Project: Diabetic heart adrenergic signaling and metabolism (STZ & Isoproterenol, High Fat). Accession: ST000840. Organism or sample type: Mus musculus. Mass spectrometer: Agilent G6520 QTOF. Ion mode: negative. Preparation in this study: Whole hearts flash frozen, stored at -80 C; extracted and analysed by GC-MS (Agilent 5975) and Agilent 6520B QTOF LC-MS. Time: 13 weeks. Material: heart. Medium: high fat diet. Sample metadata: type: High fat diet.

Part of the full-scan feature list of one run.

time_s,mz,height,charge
175,300.184,2.9e3,-
175,351.203,2.2e3,-
175,285.083,2.1e3,-
175,179.169,2.0e3,-
175,1023.511,1.6e3,-
175,964.557,1.4e3,-
175,243.185,9.9e2,-
175,326.092,9.7e2,-
175,1024.529,9.0e2,-
175,208.058,8.9e2,-
175,122.021,8.4e2,-
175,266.073,8.4e2,-
175,409.229,8.4e2,-
176,321.194,3.0e3,1
176,989.561,2.6e3,1
176,395.232,1.6e3,-
176,177.153,1.3e3,-
176,1043.526,8.5e2,-
177,412.947,4.2e3,-
177,140.007,2.7e3,-
177,965.560,1.9e3,1
177,439.261,1.9e3,-
177,484.270,1.2e3,-
178,506.302,4.1e3,1
178,307.178,3.6e3,1
178,337.188,3.3e3,1
178,381.218,3.0e3,-
178,913.531,1.5e3,-
178,434.248,1.1e3,-
178,298.169,1.0e3,-
178,307.244,9.3e2,-
178,309.259,8.7e2,-
178,722.335,8.6e2,-
178,477.449,8.4e2,-
179,943.579,3.8e3,1
179,381.214,2.8e3,-
179,498.239,2.5e3,-
179,941.561,2.4e3,1
179,937.533,2.2e3,1
179,458.244,1.7e3,-
